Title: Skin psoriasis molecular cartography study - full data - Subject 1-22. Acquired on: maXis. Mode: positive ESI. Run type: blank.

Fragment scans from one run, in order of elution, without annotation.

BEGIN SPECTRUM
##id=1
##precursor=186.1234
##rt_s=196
m/z | intensità %
121.0655 | 18.1
124.9558 | 31.2
146.1109 | 16.7
163.1142 | 100.0
164.1151 | 35.4
181.1237 | 61.8
186.1273 | 52.4
END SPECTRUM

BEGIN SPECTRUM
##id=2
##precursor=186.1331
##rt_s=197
m/z | intensità %
84.9590 | 10.6
125.0336 | 8.2
127.0958 | 13.1
145.1056 | 3.9
150.8979 | 7.3
159.0112 | 9.9
163.1133 | 100.0
164.1211 | 25.0
174.1248 | 11.0
181.1232 | 38.8
181.9460 | 9.1
END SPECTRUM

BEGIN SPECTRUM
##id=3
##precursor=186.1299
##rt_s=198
m/z | intensità %
107.0507 | 14.4
121.0673 | 15.3
145.1024 | 25.2
159.0171 | 20.4
163.1128 | 54.6
169.0862 | 19.8
169.1300 | 19.2
181.1266 | 59.2
186.1307 | 100.0
END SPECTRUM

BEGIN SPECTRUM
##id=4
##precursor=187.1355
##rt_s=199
m/z | intensità %
91.0547 | 6.8
111.0413 | 6.8
125.0599 | 8.6
127.0918 | 7.7
145.1081 | 11.4
163.1133 | 100.0
164.1167 | 20.8
165.1109 | 7.7
181.1240 | 40.5
181.9494 | 14.7
185.1744 | 8.9
END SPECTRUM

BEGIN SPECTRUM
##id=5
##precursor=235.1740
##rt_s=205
m/z | intensità %
86.0958 | 100.0
108.9076 | 14.1
181.0815 | 21.8
191.1126 | 19.1
192.9399 | 21.8
194.1295 | 22.1
195.9400 | 24.5
210.9278 | 17.8
212.9565 | 16.1
216.9634 | 19.8
217.1070 | 15.1
219.1687 | 14.1
229.9883 | 22.8
END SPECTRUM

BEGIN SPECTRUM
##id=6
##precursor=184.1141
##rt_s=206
m/z | intensità %
77.0075 | 9.2
95.0096 | 10.0
98.9869 | 7.9
117.9811 | 9.1
143.0873 | 10.7
156.1376 | 13.2
157.1424 | 8.3
159.9540 | 8.0
159.9745 | 11.2
161.0992 | 34.2
162.0039 | 9.4
163.1121 | 20.2
168.0913 | 8.5
177.9915 | 12.6
179.1012 | 3.3
184.1153 | 100.0
END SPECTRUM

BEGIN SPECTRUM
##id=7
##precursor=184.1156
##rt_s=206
m/z | intensità %
81.0686 | 10.1
81.8687 | 3.5
125.0324 | 10.1
143.9919 | 13.4
156.1437 | 11.2
157.0196 | 7.2
159.9769 | 6.6
160.9711 | 23.1
161.1052 | 49.2
162.0984 | 10.7
163.1149 | 39.5
165.0876 | 5.6
178.9494 | 6.6
179.0811 | 9.7
179.1083 | 24.2
181.1418 | 14.9
184.1132 | 100.0
END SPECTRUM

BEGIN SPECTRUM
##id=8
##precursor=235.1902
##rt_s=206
m/z | intensità %
86.0959 | 100.0
87.0977 | 29.6
134.0883 | 16.7
159.1124 | 26.8
207.0559 | 17.5
217.1109 | 14.0
222.0262 | 6.6
END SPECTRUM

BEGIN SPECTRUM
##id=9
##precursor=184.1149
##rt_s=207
m/z | intensità %
81.0695 | 15.2
95.0167 | 7.1
97.9680 | 6.4
98.0865 | 2.3
109.0995 | 4.9
113.9653 | 7.0
126.0818 | 5.9
132.9711 | 7.8
136.9511 | 6.2
156.1380 | 13.6
159.9662 | 13.8
160.9723 | 5.7
161.0979 | 54.4
163.1162 | 10.6
177.9747 | 11.7
179.1122 | 12.5
181.1194 | 5.6
184.1134 | 100.0
END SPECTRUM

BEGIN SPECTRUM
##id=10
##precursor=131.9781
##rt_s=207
m/z | intensità %
86.0938 | 100.0
END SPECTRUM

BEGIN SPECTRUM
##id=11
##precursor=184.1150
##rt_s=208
m/z | intensità %
90.9454 | 13.5
115.0587 | 16.1
125.0370 | 12.3
156.1380 | 11.4
159.9647 | 8.3
161.0965 | 73.1
162.0076 | 13.0
162.1046 | 13.5
163.1147 | 57.9
179.1075 | 21.1
179.9790 | 8.7
181.1230 | 23.3
184.1158 | 100.0
END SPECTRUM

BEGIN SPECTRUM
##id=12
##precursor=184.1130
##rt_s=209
m/z | intensità %
113.9612 | 18.5
123.0780 | 26.6
125.0290 | 17.6
142.9551 | 21.6
143.0914 | 47.7
148.9703 | 25.2
153.0557 | 31.5
156.1387 | 19.8
159.9689 | 32.9
161.1028 | 100.0
177.9744 | 31.1
179.1073 | 31.1
181.1230 | 19.4
END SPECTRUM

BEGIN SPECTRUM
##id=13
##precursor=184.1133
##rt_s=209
m/z | intensità %
97.9642 | 10.9
113.9609 | 10.5
131.9710 | 12.9
139.0719 | 15.1
153.0956 | 6.5
159.9668 | 13.5
160.9688 | 10.1
161.0988 | 100.0
163.1172 | 12.1
166.0242 | 7.3
179.1104 | 22.2
179.9947 | 3.6
184.1168 | 65.7
END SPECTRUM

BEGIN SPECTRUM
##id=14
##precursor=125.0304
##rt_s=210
m/z | intensità %
84.9592 | 58.3
125.0325 | 100.0
END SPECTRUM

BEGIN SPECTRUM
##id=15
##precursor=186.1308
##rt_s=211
m/z | intensità %
83.0861 | 12.5
107.0513 | 21.1
117.0718 | 18.1
125.0294 | 10.2
127.0903 | 10.0
145.1051 | 7.4
161.0859 | 4.6
162.1111 | 8.0
163.1134 | 100.0
164.1165 | 33.5
179.9930 | 12.5
180.0157 | 11.0
181.1263 | 60.2
182.1275 | 14.9
186.1300 | 51.6
END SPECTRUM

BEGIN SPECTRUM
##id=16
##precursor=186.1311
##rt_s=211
m/z | intensità %
95.0368 | 7.6
99.0596 | 3.2
125.0599 | 10.9
144.1036 | 15.0
145.1035 | 16.1
162.1164 | 5.5
163.1133 | 100.0
163.9358 | 8.2
163.9974 | 8.4
164.1164 | 9.5
167.1133 | 13.7
167.1424 | 7.9
169.1185 | 5.1
181.1242 | 45.5
181.9486 | 7.9
182.1277 | 8.7
183.1319 | 8.4
186.1317 | 52.4
END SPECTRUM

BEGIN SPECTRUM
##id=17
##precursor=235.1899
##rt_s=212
m/z | intensità %
86.0973 | 100.0
190.0356 | 25.7
229.9827 | 4.2
END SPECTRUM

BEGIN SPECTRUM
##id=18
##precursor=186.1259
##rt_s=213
m/z | intensità %
99.0643 | 5.7
102.0459 | 5.5
102.9721 | 4.9
163.1146 | 100.0
164.1111 | 8.3
165.1253 | 6.3
181.1265 | 27.0
182.1191 | 5.5
186.1288 | 75.4
END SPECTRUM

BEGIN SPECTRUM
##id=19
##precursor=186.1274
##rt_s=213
m/z | intensità %
79.0212 | 7.7
90.8991 | 6.0
125.0325 | 12.4
126.0202 | 6.5
140.0903 | 5.2
143.9964 | 6.1
145.1050 | 15.5
146.0931 | 5.0
162.0949 | 10.2
163.1140 | 100.0
164.1160 | 29.4
167.1116 | 5.8
181.0163 | 4.0
181.1213 | 29.4
181.9399 | 5.1
182.1300 | 7.9
182.9505 | 5.2
186.1288 | 86.6
END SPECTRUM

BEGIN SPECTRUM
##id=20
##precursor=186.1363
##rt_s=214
m/z | intensità %
93.0391 | 14.7
93.0685 | 6.6
142.9610 | 4.9
145.1020 | 8.8
161.9697 | 9.4
162.0084 | 7.4
163.1149 | 100.0
163.9366 | 2.4
164.1160 | 14.5
164.1483 | 1.4
165.1073 | 5.1
167.1130 | 7.1
176.9726 | 7.7
181.1259 | 32.4
182.1225 | 4.7
END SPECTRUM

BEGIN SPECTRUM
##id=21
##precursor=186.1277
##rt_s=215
m/z | intensità %
111.0426 | 8.4
135.0596 | 9.4
146.1077 | 3.1
161.9717 | 6.5
162.0975 | 9.7
163.1129 | 100.0
164.1079 | 6.5
165.1143 | 7.3
167.0887 | 5.2
181.1230 | 34.5
186.1304 | 74.4
END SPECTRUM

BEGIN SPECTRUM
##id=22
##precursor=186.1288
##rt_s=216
m/z | intensità %
89.0424 | 6.4
99.0579 | 9.6
107.0471 | 7.9
114.9696 | 7.7
125.0349 | 6.5
127.0942 | 6.5
145.1001 | 14.9
159.0051 | 5.8
163.1126 | 100.0
164.1197 | 6.4
165.1171 | 3.4
168.1019 | 10.7
174.0013 | 6.3
181.0100 | 5.4
181.1251 | 36.6
182.1263 | 6.5
186.1300 | 29.4
END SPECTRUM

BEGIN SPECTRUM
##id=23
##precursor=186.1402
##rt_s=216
m/z | intensità %
79.0209 | 8.4
117.9757 | 6.0
120.0426 | 4.9
145.1038 | 23.3
146.1027 | 7.5
162.0108 | 8.0
163.1147 | 100.0
164.1151 | 21.2
166.1206 | 5.0
174.9735 | 6.4
181.1253 | 30.0
181.9546 | 5.4
182.1296 | 2.2
END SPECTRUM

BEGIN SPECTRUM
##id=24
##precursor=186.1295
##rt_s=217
m/z | intensità %
93.0334 | 5.9
127.0945 | 12.4
130.0508 | 9.6
135.0804 | 7.7
145.1065 | 7.0
147.0824 | 3.0
153.9509 | 9.2
163.0585 | 2.5
163.1147 | 41.9
164.1120 | 10.4
181.1244 | 23.6
183.1221 | 7.1
186.1293 | 100.0
END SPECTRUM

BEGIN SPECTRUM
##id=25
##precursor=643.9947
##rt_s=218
m/z | intensità %
136.0083 | 58.1
328.9090 | 37.8
354.0719 | 52.7
359.2478 | 41.9
364.8733 | 54.1
397.1856 | 100.0
405.1208 | 27.0
413.1938 | 25.7
416.2579 | 63.5
460.8631 | 56.7
470.9769 | 25.7
473.9531 | 45.9
505.1840 | 74.3
527.2211 | 59.5
541.2433 | 41.9
598.0289 | 33.8
END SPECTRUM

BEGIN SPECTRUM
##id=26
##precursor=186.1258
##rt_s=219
m/z | intensità %
119.9962 | 13.5
127.0918 | 24.3
128.0931 | 8.4
145.1099 | 16.1
146.0990 | 4.6
163.1145 | 100.0
164.1171 | 9.4
167.0348 | 13.7
176.0225 | 10.8
181.1204 | 12.3
END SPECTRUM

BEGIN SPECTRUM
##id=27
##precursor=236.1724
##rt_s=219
m/z | intensità %
86.0967 | 100.0
117.9960 | 19.3
125.0319 | 6.6
143.0434 | 22.0
144.9941 | 20.1
191.9718 | 19.7
196.0323 | 19.7
199.9890 | 17.8
220.1230 | 21.2
225.0782 | 15.4
228.9657 | 22.4
END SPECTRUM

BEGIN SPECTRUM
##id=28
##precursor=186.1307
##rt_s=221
m/z | intensità %
84.9603 | 8.3
99.0621 | 6.4
103.0541 | 9.8
116.9710 | 9.0
119.0058 | 10.8
125.0301 | 8.4
125.0661 | 8.2
127.0906 | 7.2
145.1069 | 5.3
162.9939 | 3.1
163.1143 | 100.0
163.9371 | 4.2
164.1193 | 9.1
181.0590 | 7.1
181.0971 | 9.7
181.1286 | 37.6
186.1284 | 87.5
END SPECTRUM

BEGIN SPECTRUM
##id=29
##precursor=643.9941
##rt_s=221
m/z | intensità %
204.0393 | 93.9
206.1432 | 32.3
270.9437 | 50.8
299.1075 | 61.5
347.8197 | 60.0
367.8817 | 60.0
376.7557 | 87.7
395.7975 | 35.4
406.8838 | 100.0
450.6963 | 52.3
484.9120 | 86.2
507.8930 | 33.8
638.3868 | 66.2
END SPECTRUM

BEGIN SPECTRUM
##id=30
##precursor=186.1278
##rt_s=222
m/z | intensità %
93.0361 | 6.1
95.0184 | 6.1
99.0599 | 11.8
107.0489 | 5.0
121.0672 | 4.4
127.0911 | 9.7
135.0861 | 4.3
139.0699 | 5.4
145.1044 | 15.8
162.9945 | 4.4
163.1145 | 100.0
164.1147 | 11.5
165.1160 | 3.2
177.0278 | 4.5
181.1195 | 19.4
181.1516 | 6.4
182.1272 | 8.0
186.1294 | 48.0
END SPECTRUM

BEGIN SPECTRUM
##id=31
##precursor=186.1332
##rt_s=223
m/z | intensità %
127.0942 | 12.9
128.0953 | 6.7
136.0786 | 7.3
163.1140 | 100.0
164.1136 | 5.5
171.0613 | 5.3
180.0178 | 4.1
180.9537 | 3.4
181.0188 | 6.1
181.1233 | 24.7
182.0047 | 2.8
186.1300 | 53.2
END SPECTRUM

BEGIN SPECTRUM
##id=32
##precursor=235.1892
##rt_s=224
m/z | intensità %
86.0949 | 100.0
125.0259 | 11.7
141.9991 | 23.9
158.0163 | 21.6
159.1110 | 14.4
205.0793 | 21.6
229.9970 | 18.0
231.0132 | 17.6
END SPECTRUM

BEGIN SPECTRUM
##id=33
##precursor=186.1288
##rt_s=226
m/z | intensità %
77.0046 | 6.4
93.0377 | 3.6
99.0645 | 4.4
121.0667 | 11.2
126.0289 | 6.2
127.0877 | 4.5
140.9929 | 2.8
145.0979 | 3.4
163.1149 | 80.7
163.9418 | 3.3
164.1169 | 7.4
177.0158 | 6.0
181.0144 | 3.8
181.1231 | 56.8
181.9504 | 7.9
182.1241 | 7.6
183.1198 | 3.8
186.1302 | 100.0
END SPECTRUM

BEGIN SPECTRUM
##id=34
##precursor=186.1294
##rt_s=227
m/z | intensità %
75.0266 | 5.6
77.0080 | 2.3
79.0244 | 4.0
107.0524 | 3.6
127.0890 | 4.2
145.1009 | 7.6
162.9128 | 2.4
163.1150 | 100.0
164.1156 | 25.6
181.1293 | 20.5
186.1311 | 58.9
END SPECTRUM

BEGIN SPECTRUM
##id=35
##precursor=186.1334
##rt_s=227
m/z | intensità %
87.0260 | 7.4
99.0633 | 5.4
115.0570 | 5.8
120.0456 | 6.4
125.0329 | 9.1
127.0935 | 16.1
145.1035 | 10.8
163.1153 | 92.2
163.9975 | 4.1
164.1168 | 8.9
166.1189 | 5.9
181.1272 | 39.0
186.1305 | 100.0
END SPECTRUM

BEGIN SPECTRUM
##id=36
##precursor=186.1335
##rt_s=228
m/z | intensità %
97.0432 | 8.5
99.0668 | 8.5
111.0477 | 6.1
127.0944 | 11.4
135.0035 | 6.6
145.0990 | 8.5
163.1150 | 100.0
164.1230 | 4.8
181.1250 | 51.9
END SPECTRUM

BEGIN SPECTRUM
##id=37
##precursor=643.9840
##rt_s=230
m/z | intensità %
98.9977 | 80.2
174.8996 | 60.5
177.9706 | 66.7
211.0771 | 82.8
285.1362 | 54.4
310.7914 | 100.0
355.0725 | 34.6
359.8062 | 49.4
397.0049 | 37.1
441.3394 | 38.3
450.7936 | 38.3
487.1184 | 75.3
499.0294 | 54.4
516.9683 | 42.0
568.0081 | 43.2
586.8330 | 46.9
606.3369 | 30.9
625.3085 | 87.7
END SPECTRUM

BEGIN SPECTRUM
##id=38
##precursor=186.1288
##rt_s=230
m/z | intensità %
79.0213 | 2.9
99.0577 | 3.9
102.9693 | 3.9
114.9716 | 4.7
121.0595 | 3.2
125.0302 | 3.8
127.0947 | 7.5
128.0887 | 4.0
143.9984 | 3.9
145.1044 | 6.4
146.1134 | 4.2
149.1329 | 3.3
163.1146 | 100.0
169.0485 | 3.0
176.0168 | 1.2
181.1236 | 32.9
186.1289 | 90.1
END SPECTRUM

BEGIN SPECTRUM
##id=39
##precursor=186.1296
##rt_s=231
m/z | intensità %
75.0233 | 3.8
89.0390 | 4.7
95.0167 | 6.3
107.0548 | 8.9
127.0966 | 8.0
140.1057 | 11.2
145.1039 | 5.6
160.0976 | 5.6
163.1134 | 71.3
163.9353 | 5.4
164.1152 | 4.8
181.1263 | 50.7
183.1303 | 3.3
186.1283 | 100.0
END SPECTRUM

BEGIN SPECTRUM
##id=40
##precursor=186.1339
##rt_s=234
m/z | intensità %
79.0215 | 9.1
114.9698 | 4.8
127.0934 | 10.0
145.1041 | 9.7
163.0710 | 2.4
163.1131 | 75.5
164.1166 | 17.6
165.1127 | 3.1
177.0205 | 4.8
179.9731 | 5.0
181.1248 | 73.5
183.9747 | 1.6
186.1311 | 100.0
END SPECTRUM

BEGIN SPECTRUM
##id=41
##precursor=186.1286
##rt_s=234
m/z | intensità %
77.0045 | 2.5
93.0384 | 2.0
111.0471 | 2.3
113.0610 | 3.0
125.0328 | 2.8
127.0919 | 11.9
135.0826 | 1.7
140.0704 | 2.2
145.1020 | 9.3
146.0509 | 3.6
163.1144 | 100.0
164.1165 | 9.1
165.1175 | 3.2
168.1503 | 2.7
177.9978 | 3.1
181.1238 | 33.9
182.1288 | 4.2
186.1302 | 84.2
END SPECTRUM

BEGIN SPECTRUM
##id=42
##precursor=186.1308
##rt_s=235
m/z | intensità %
99.0636 | 5.6
107.0517 | 4.9
114.0942 | 4.3
127.0928 | 10.1
145.1015 | 26.0
146.1155 | 4.0
163.1152 | 100.0
164.1160 | 6.8
178.2225 | 5.2
181.1241 | 39.3
186.1299 | 93.0
END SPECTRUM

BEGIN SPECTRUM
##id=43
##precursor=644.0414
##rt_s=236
m/z | intensità %
265.0862 | 69.0
315.8464 | 25.9
376.9252 | 19.0
384.9461 | 93.1
421.9602 | 75.9
485.9643 | 72.4
503.1481 | 55.2
512.0685 | 72.4
563.1666 | 63.8
602.0489 | 37.9
617.9586 | 86.2
618.8505 | 100.0
642.2106 | 63.8
END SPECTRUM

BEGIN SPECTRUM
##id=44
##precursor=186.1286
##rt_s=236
m/z | intensità %
93.0330 | 4.3
99.0584 | 3.6
107.0514 | 8.6
121.0525 | 4.6
126.0292 | 3.8
127.0916 | 12.5
128.0974 | 3.9
143.9907 | 4.1
145.1024 | 7.1
146.1112 | 5.8
163.1157 | 100.0
164.1166 | 11.1
167.1065 | 3.1
167.1440 | 2.8
176.0263 | 3.8
181.1245 | 30.2
182.1236 | 7.3
186.1308 | 35.6
END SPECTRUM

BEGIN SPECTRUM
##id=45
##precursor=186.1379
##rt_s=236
m/z | intensità %
77.0298 | 2.4
79.0206 | 3.7
93.0349 | 3.3
103.0588 | 4.7
107.0539 | 4.5
115.0539 | 3.5
125.0270 | 5.5
127.0839 | 3.4
145.1044 | 5.3
146.1065 | 4.4
163.1142 | 100.0
164.1165 | 8.6
167.1109 | 4.3
181.1242 | 20.5
181.9514 | 2.1
183.1281 | 4.1
END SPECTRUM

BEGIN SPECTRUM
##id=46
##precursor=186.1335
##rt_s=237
m/z | intensità %
93.0383 | 9.1
107.0523 | 4.8
121.0644 | 9.4
127.0954 | 12.7
145.1048 | 10.3
154.1006 | 5.3
159.0096 | 7.5
163.1144 | 100.0
163.9382 | 9.1
164.1137 | 11.9
180.0151 | 6.0
181.0093 | 3.6
181.1239 | 30.6
182.1330 | 5.1
184.1073 | 3.6
END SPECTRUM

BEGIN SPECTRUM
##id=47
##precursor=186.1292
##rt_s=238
m/z | intensità %
100.0642 | 4.6
117.9822 | 4.1
121.0659 | 6.5
125.0362 | 2.9
127.0967 | 3.9
135.9507 | 5.1
139.0738 | 4.4
141.1218 | 3.9
142.0843 | 3.2
145.1040 | 22.4
161.9826 | 4.3
163.0859 | 3.2
163.1148 | 100.0
164.1157 | 10.1
165.1635 | 2.9
181.0889 | 3.0
181.1233 | 25.6
186.1311 | 97.8
END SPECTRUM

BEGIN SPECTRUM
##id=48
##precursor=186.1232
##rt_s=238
m/z | intensità %
97.9886 | 1.3
127.0953 | 6.1
128.0940 | 4.5
128.9636 | 3.0
140.9889 | 2.4
145.1027 | 14.9
163.1138 | 100.0
164.1153 | 9.5
165.1094 | 2.6
177.9822 | 1.9
180.0186 | 2.9
181.1263 | 29.1
182.0034 | 2.4
182.1218 | 4.0
END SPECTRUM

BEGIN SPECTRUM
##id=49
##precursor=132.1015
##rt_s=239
m/z | intensità %
86.0952 | 17.4
132.1016 | 100.0
END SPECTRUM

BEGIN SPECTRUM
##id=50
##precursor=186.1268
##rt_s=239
m/z | intensità %
79.0219 | 7.0
90.0380 | 4.4
114.9722 | 3.9
125.0368 | 4.3
127.0922 | 2.9
128.1001 | 6.2
145.1062 | 16.7
153.0833 | 3.7
163.0383 | 2.2
163.1151 | 100.0
163.8440 | 2.3
164.1218 | 10.0
180.9167 | 1.6
181.0902 | 2.5
181.1242 | 21.8
181.2041 | 2.1
182.1306 | 8.8
186.1305 | 83.9
END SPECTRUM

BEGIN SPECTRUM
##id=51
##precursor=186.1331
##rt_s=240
m/z | intensità %
89.0384 | 3.9
91.0480 | 2.8
95.0169 | 5.0
115.0576 | 4.1
120.9735 | 3.7
122.0707 | 3.7
130.0663 | 3.7
136.0857 | 4.6
145.1043 | 4.4
147.0860 | 3.5
161.1003 | 3.0
163.1139 | 79.8
164.1130 | 8.8
177.0124 | 3.0
181.0091 | 3.8
181.1250 | 21.7
181.9386 | 3.3
186.1304 | 100.0
END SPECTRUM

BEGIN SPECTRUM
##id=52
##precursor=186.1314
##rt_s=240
m/z | intensità %
87.0274 | 2.8
93.0341 | 2.3
95.0158 | 7.1
97.0451 | 3.4
99.0431 | 3.4
99.0624 | 2.5
103.0399 | 4.3
127.0996 | 4.4
128.0974 | 3.8
145.1051 | 5.3
161.0940 | 3.8
161.9815 | 1.6
163.1136 | 100.0
163.1624 | 1.2
164.1143 | 11.3
176.9747 | 2.6
181.1245 | 32.3
186.1306 | 50.3
END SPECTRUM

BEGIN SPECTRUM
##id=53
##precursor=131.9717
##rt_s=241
m/z | intensità %
86.0960 | 100.0
115.0590 | 100.0
END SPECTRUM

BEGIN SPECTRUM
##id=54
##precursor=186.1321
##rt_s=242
m/z | intensità %
103.0518 | 3.7
115.0718 | 4.1
127.0928 | 21.0
128.0946 | 2.4
145.1001 | 4.2
151.1167 | 3.8
163.1140 | 100.0
164.1151 | 18.0
165.1040 | 3.6
165.1254 | 2.6
181.1239 | 43.9
182.1234 | 1.1
186.1303 | 80.2
END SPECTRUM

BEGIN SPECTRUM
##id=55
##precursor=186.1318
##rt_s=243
m/z | intensità %
75.0269 | 4.3
78.0015 | 4.7
79.0195 | 6.5
93.0354 | 5.7
121.0675 | 4.9
125.0329 | 3.7
127.0923 | 14.8
145.1024 | 23.1
147.1024 | 5.7
163.1149 | 100.0
164.1154 | 9.6
167.1363 | 3.8
168.1350 | 6.1
181.0921 | 4.0
181.1253 | 60.9
182.0916 | 2.1
182.1298 | 5.1
186.1314 | 76.7
END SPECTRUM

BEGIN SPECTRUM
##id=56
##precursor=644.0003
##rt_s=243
m/z | intensità %
220.9076 | 45.4
268.8351 | 69.7
292.2292 | 90.9
335.0395 | 57.6
345.1935 | 27.3
347.0638 | 100.0
350.0072 | 71.2
451.9514 | 40.9
455.0311 | 56.0
495.1589 | 53.0
524.9797 | 63.6
546.7770 | 42.4
589.0444 | 36.4
607.9963 | 56.0
618.0005 | 48.5
620.8258 | 62.1
623.9755 | 34.9
END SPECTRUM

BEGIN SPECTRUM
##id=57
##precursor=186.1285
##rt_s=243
m/z | intensità %
79.0200 | 3.9
93.0327 | 5.7
95.0130 | 4.7
99.0170 | 1.6
109.0658 | 4.6
121.0689 | 2.4
127.0946 | 14.1
145.1063 | 28.5
146.1041 | 4.4
161.0962 | 2.8
163.1141 | 100.0
164.1174 | 15.7
167.1411 | 2.3
180.0252 | 4.8
181.1257 | 32.8
186.1300 | 87.2
END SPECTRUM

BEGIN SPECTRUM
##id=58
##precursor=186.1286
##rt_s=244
m/z | intensità %
75.0283 | 5.1
76.9997 | 4.1
103.0613 | 3.5
127.0964 | 18.1
128.0920 | 4.3
128.1095 | 6.0
145.1039 | 17.0
161.1056 | 4.7
162.0076 | 3.9
163.1168 | 100.0
163.1495 | 2.4
164.1200 | 15.8
164.1698 | 2.2
169.9749 | 4.7
178.0752 | 6.0
181.1284 | 33.7
182.1336 | 4.6
186.1286 | 67.8
END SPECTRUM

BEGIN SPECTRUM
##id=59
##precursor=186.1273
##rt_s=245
m/z | intensità %
77.0016 | 3.2
89.0383 | 3.8
99.0632 | 4.4
120.0455 | 2.2
125.0343 | 4.0
127.0936 | 18.4
135.0824 | 3.9
143.0908 | 3.2
145.1080 | 8.0
151.9940 | 3.5
163.0197 | 3.3
163.1137 | 100.0
164.1194 | 13.4
180.8185 | 1.9
181.1276 | 33.0
182.1234 | 4.2
186.1300 | 79.9
END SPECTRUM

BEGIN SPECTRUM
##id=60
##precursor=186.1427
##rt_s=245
m/z | intensità %
79.0205 | 3.6
95.0123 | 3.6
99.0583 | 6.8
115.0514 | 3.6
121.0665 | 3.6
127.0906 | 6.6
135.0760 | 4.7
145.0988 | 2.8
159.0052 | 2.2
161.0930 | 3.1
162.0067 | 3.4
163.0845 | 2.5
163.1145 | 100.0
164.1145 | 17.2
164.9087 | 1.2
166.1179 | 3.4
181.1259 | 43.1
182.1225 | 4.3
END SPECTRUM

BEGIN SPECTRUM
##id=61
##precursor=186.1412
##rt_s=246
m/z | intensità %
75.0258 | 6.6
101.0029 | 3.8
127.0894 | 2.3
145.1071 | 19.6
159.0156 | 5.9
163.1152 | 100.0
164.1228 | 19.8
165.1169 | 5.2
167.0692 | 5.6
177.0248 | 7.4
180.1049 | 1.6
181.1242 | 49.3
182.1305 | 9.9
183.1136 | 5.5
END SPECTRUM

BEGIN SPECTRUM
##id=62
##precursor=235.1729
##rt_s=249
m/z | intensità %
86.0968 | 100.0
169.0305 | 20.2
200.0322 | 12.3
204.9319 | 27.6
211.9876 | 14.8
212.9956 | 18.1
END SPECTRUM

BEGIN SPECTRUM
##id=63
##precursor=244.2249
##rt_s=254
m/z | intensità %
97.0648 | 21.8
100.0777 | 26.6
167.1015 | 22.2
175.9965 | 19.4
215.0172 | 15.3
220.0467 | 29.4
226.1763 | 11.3
226.2215 | 25.8
227.1833 | 41.5
227.2186 | 19.4
244.2242 | 100.0
END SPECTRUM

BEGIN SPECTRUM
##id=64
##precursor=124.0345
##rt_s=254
m/z | intensità %
97.9335 | 46.0
124.0377 | 100.0
END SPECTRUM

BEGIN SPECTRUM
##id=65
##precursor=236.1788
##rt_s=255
m/z | intensità %
86.0978 | 39.9
179.0738 | 21.8
184.0351 | 12.5
190.1580 | 12.5
212.9581 | 19.6
236.1823 | 100.0
END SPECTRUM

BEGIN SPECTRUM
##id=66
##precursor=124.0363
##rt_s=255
m/z | intensità %
101.9864 | 100.0
END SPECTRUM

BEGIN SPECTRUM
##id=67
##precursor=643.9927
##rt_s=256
m/z | intensità %
220.0459 | 4.2
257.0626 | 6.1
283.0587 | 6.0
313.9529 | 6.7
383.8324 | 4.2
389.9263 | 11.0
446.9815 | 6.9
459.0381 | 5.2
459.8174 | 7.0
477.8252 | 6.0
511.7398 | 4.7
518.7697 | 6.0
556.9633 | 6.5
576.2114 | 4.7
598.3594 | 5.4
620.0417 | 10.3
641.2804 | 6.3
643.9993 | 100.0
END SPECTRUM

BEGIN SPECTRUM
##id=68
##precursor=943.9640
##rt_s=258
m/z | intensità %
165.9945 | 100.0
195.0932 | 50.0
239.1146 | 44.3
388.7616 | 30.0
528.0966 | 51.4
545.9578 | 91.4
635.0442 | 48.5
648.8658 | 52.9
650.9150 | 84.2
653.5817 | 35.7
662.0052 | 74.3
736.6101 | 71.4
742.7604 | 41.4
777.8395 | 30.0
859.0013 | 58.6
887.3768 | 40.0
905.8877 | 32.8
940.9005 | 65.7
END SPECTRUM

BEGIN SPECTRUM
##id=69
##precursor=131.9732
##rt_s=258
m/z | intensità %
86.0947 | 100.0
122.0166 | 10.1
END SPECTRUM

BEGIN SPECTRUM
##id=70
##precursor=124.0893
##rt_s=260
m/z | intensità %
109.5349 | 14.9
124.0872 | 100.0
END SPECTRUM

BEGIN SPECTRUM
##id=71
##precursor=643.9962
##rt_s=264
m/z | intensità %
123.0441 | 97.1
174.9765 | 92.8
211.1166 | 100.0
268.0496 | 75.3
333.0615 | 56.5
350.9112 | 43.5
353.9644 | 92.8
370.0598 | 69.6
499.8689 | 17.4
513.0348 | 36.2
523.3818 | 85.5
546.7805 | 69.6
566.0525 | 63.8
584.8841 | 55.1
619.9007 | 37.7
622.0236 | 65.2
END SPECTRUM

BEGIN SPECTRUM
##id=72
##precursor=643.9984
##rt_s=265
m/z | intensità %
113.0620 | 21.6
166.0902 | 14.7
236.9558 | 15.0
251.1322 | 13.1
337.1675 | 16.0
352.8040 | 10.8
444.8256 | 10.8
480.7330 | 11.8
538.9016 | 11.1
547.3336 | 8.5
595.0479 | 10.5
600.9673 | 8.2
602.9836 | 8.5
612.2465 | 24.5
644.0064 | 100.0
END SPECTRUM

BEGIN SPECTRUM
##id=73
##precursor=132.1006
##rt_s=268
m/z | intensità %
86.1017 | 23.0
132.1013 | 100.0
END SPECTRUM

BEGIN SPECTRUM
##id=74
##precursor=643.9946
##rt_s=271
m/z | intensità %
133.0866 | 48.7
177.1090 | 73.1
221.1358 | 50.0
227.9807 | 83.3
246.9194 | 75.7
276.0058 | 84.6
323.1327 | 48.7
396.3983 | 56.4
415.9990 | 74.4
426.1526 | 69.2
437.1042 | 89.8
465.3541 | 93.6
523.1511 | 50.0
527.2424 | 70.5
535.0150 | 100.0
550.0598 | 53.8
557.0578 | 69.2
580.8455 | 60.3
END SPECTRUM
